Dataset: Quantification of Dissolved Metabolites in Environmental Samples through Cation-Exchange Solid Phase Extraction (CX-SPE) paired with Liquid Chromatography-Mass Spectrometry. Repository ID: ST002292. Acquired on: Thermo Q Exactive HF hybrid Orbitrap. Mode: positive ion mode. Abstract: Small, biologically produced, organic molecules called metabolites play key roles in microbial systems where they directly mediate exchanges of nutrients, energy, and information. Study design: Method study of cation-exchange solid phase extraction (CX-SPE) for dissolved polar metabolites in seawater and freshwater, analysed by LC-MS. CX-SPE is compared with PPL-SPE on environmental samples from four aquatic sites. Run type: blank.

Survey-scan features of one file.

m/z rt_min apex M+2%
252.123 7.03 3.2e4 -
430.131 7.03 2.8e4 -
220.133 7.03 2.0e4 -
95.050 7.03 1.7e4 -
126.078 7.04 4.1e4 -
316.176 7.04 2.7e4 -
224.128 7.04 2.4e4 -
154.050 7.04 2.3e4 -
198.112 7.04 2.2e4 -
243.134 7.04 2.0e4 -
114.067 7.04 1.9e4 -
109.102 7.04 1.9e4 -
196.080 7.04 1.7e4 -
86.097 7.06 3.5e4 -
168.069 7.07 9.5e4 -
132.102 7.07 9.0e4 -
329.171 7.07 2.2e4 -
172.097 7.07 1.6e4 -
178.050 7.09 2.0e4 -
286.176 7.09 1.9e4 -
106.066 7.09 1.7e4 -
370.074 7.12 1.1e5 -
153.066 7.12 5.2e4 -
285.973 7.12 4.1e4 -
216.095 7.12 3.0e4 -
407.050 7.12 2.8e4 -
225.123 7.12 2.3e4 -
148.112 7.12 2.3e4 -
477.226 7.12 2.2e4 -
244.118 7.12 2.0e4 -
289.176 7.12 1.9e4 -
259.100 7.13 1.3e5 -
247.166 7.13 2.3e4 -
668.157 7.15 6.3e4 -
208.097 7.16 6.2e4 -
447.692 7.16 3.1e4 -
261.160 7.16 2.8e4 -
128.107 7.16 2.1e4 -
484.055 7.16 2.0e4 -
226.211 7.18 3.0e4 -
556.661 7.18 2.8e4 -
525.110 7.18 2.3e4 -
680.481 7.18 1.9e4 -
241.096 7.20 2.2e4 -
84.045 7.20 1.8e4 -
189.020 7.21 3.1e4 -
235.108 7.21 2.8e4 -
371.229 7.21 2.8e4 -
268.155 7.21 2.5e4 -
94.053 7.21 2.3e4 -
236.129 7.21 1.9e4 -
279.159 7.21 1.8e4 -
475.298 7.21 1.8e4 -
245.121 7.23 7.1e4 -
148.097 7.23 4.8e4 -
138.055 7.23 2.6e4 -
237.095 7.23 2.6e4 -
453.191 7.23 2.1e4 -
233.915 7.23 2.1e4 -
76.076 7.24 6.8e4 -
485.116 7.24 3.0e4 -
352.260 7.24 1.9e4 -
182.129 7.24 1.6e4 -
105.034 7.26 2.4e4 -
126.055 7.26 2.2e4 -
216.124 7.26 2.0e4 -
220.134 7.26 2.0e4 -
231.106 7.27 6.5e4 -
315.301 7.27 2.4e4 -
209.013 7.27 2.1e4 -
197.129 7.27 1.8e4 -
105.045 7.29 1.2e5 -
82.053 7.29 1.9e4 -
114.067 7.29 1.8e4 -
240.123 7.29 1.8e4 -
164.071 7.31 4.9e4 -
119.090 7.31 2.1e4 -
418.291 7.32 4.7e4 -
395.217 7.32 4.1e4 -
281.150 7.32 3.6e4 -
616.265 7.32 2.6e4 -
166.050 7.32 2.2e4 -
141.102 7.32 1.8e4 -
172.097 7.32 1.8e4 -
182.081 7.34 3.1e4 -
163.087 7.34 2.4e4 -
358.163 7.35 4.0e4 -
345.181 7.35 2.5e4 -
224.100 7.35 2.2e4 -
230.129 7.38 4.2e4 -
146.118 7.38 2.4e4 -
127.106 7.38 2.1e4 -
314.018 7.38 2.0e4 -
368.601 7.38 2.0e4 -
150.113 7.40 5.3e4 -
196.097 7.40 5.0e4 -
410.184 7.40 3.0e4 -
108.081 7.40 2.4e4 -
164.107 7.40 2.3e4 -
84.045 7.41 2.0e4 -
105.045 7.43 1.2e5 -
183.113 7.43 5.3e4 -
391.190 7.43 3.4e4 -
223.079 7.43 3.0e4 -
268.155 7.43 2.4e4 -
213.160 7.43 2.3e4 -
126.086 7.43 2.1e4 -
114.067 7.43 2.1e4 -
352.047 7.43 2.0e4 -
474.646 7.43 2.0e4 -
294.952 7.43 2.0e4 -
216.067 7.43 1.9e4 -
272.152 7.43 1.7e4 -
197.063 7.45 3.1e4 -
141.114 7.45 2.8e4 -
229.199 7.46 2.7e4 -
113.084 7.46 2.4e4 -
189.020 7.46 2.0e4 -
121.029 7.46 1.8e4 -
425.178 7.48 5.2e4 -
144.928 7.48 3.3e4 -
371.092 7.48 3.2e4 -
88.051 7.48 3.0e4 -
288.145 7.48 2.1e4 -
523.233 7.48 2.0e4 -
136.022 7.49 5.5e4 -
505.222 7.49 5.5e4 -
246.134 7.49 3.2e4 -
140.959 7.49 2.7e4 -
167.082 7.49 2.6e4 -
153.102 7.49 2.5e4 -
251.223 7.49 2.3e4 -
332.139 7.51 8.1e4 -
126.078 7.51 4.2e4 -
259.997 7.51 3.4e4 -
93.035 7.51 2.6e4 -
464.993 7.51 2.6e4 -
407.050 7.51 2.6e4 -
153.077 7.51 2.1e4 -
182.165 7.51 2.0e4 -
152.071 7.52 5.1e4 -
229.155 7.52 4.8e4 -
355.935 7.52 3.4e4 -
139.076 7.52 3.1e4 -
397.399 7.52 2.4e4 -
152.107 7.52 2.3e4 -
406.204 7.52 2.2e4 -
471.085 7.52 2.1e4 -
279.159 7.52 2.1e4 -
129.103 7.54 1.6e5 -
103.087 7.54 1.5e5 -
127.087 7.54 1.1e5 -
140.082 7.54 9.8e4 -
99.092 7.54 9.6e4 -
102.067 7.54 7.6e4 -
145.097 7.54 7.0e4 -
100.087 7.54 6.2e4 -
168.113 7.54 6.0e4 -
104.969 7.54 5.6e4 -
117.066 7.54 5.0e4 -
151.098 7.54 4.8e4 -
175.098 7.54 4.5e4 -
164.092 7.54 4.3e4 -
227.767 7.54 3.7e4 -
167.093 7.54 3.6e4 -
170.093 7.54 3.2e4 -
317.171 7.54 3.0e4 -
180.160 7.54 2.9e4 -
124.040 7.54 2.6e4 -
352.047 7.54 2.6e4 -
109.102 7.54 2.5e4 -
128.107 7.54 2.5e4 -
132.056 7.54 2.3e4 -
412.390 7.55 1.4e5 -
421.200 7.55 9.4e4 -
144.138 7.55 4.2e4 -
160.108 7.55 2.9e4 -
137.107 7.55 2.2e4 -
105.045 7.57 1.3e5 -
163.001 7.57 4.7e4 -
489.046 7.57 4.6e4 -
403.234 7.57 3.5e4 -
145.986 7.57 2.9e4 -
202.993 7.57 2.6e4 -
180.784 7.57 2.4e4 -
181.191 7.57 2.4e4 -
154.050 7.57 2.2e4 -
187.127 7.58 1.5e5 -
165.988 7.58 1.3e5 -
115.948 7.58 1.0e5 -
222.149 7.58 8.1e4 -
150.965 7.58 6.2e4 -
272.152 7.58 2.8e4 -
98.985 7.58 2.5e4 -
247.166 7.58 1.8e4 -
180.382 7.60 7.5e4 -
181.644 7.60 7.1e4 -
180.832 7.60 2.5e4 -
405.054 7.62 7.3e4 -
136.994 7.62 5.2e4 -
